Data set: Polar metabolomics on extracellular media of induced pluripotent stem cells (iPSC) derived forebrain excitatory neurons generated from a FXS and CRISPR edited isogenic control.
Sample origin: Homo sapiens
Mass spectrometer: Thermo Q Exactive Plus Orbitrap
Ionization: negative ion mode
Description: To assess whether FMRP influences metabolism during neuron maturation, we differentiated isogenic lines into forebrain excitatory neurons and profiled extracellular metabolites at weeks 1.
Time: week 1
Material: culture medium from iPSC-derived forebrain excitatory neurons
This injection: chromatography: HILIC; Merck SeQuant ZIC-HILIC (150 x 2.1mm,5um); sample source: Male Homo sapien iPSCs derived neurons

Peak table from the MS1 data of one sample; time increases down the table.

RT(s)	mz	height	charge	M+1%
98	228.100	3.2e4	-	-
98	232.120	3.1e4	-	-
98	161.035	3.1e4	-	-
100	152.082	7.8e4	-	-
100	176.093	7.1e4	-	-
100	96.044	6.3e4	-	-
100	168.077	5.5e4	-	-
100	216.052	5.4e4	-	-
100	174.030	5.2e4	-	-
100	164.057	4.8e4	-	-
100	126.055	4.6e4	-	-
100	162.041	4.3e4	-	-
100	260.079	3.0e4	-	-
101	217.084	6.1e4	-	-
101	149.071	5.4e4	-	-
101	163.069	4.7e4	-	-
101	144.044	4.0e4	-	-
103	139.006	5.4e4	-	-
103	151.014	4.0e4	-	-
106	121.028	2.2e5	-	-
106	171.102	4.6e4	-	-
106	103.998	4.0e4	-	-
107	135.044	5.0e4	-	-
107	71.012	4.1e4	-	-
108	117.020	2.3e5	-	-
108	79.956	7.1e4	-	-
108	186.067	5.5e4	-	-
108	179.093	5.2e4	-	-
108	164.057	4.8e4	-	-
108	163.069	4.8e4	-	-
108	112.003	4.6e4	-	-
108	83.032	4.4e4	-	-
108	171.030	4.3e4	-	-
108	126.066	3.9e4	-	-
108	91.012	3.5e4	-	-
108	310.106	3.1e4	-	-
108	178.025	3.0e4	-	-
110	107.037	1.6e5	-	-
110	84.044	5.5e4	-	-
110	147.075	4.1e4	-	-
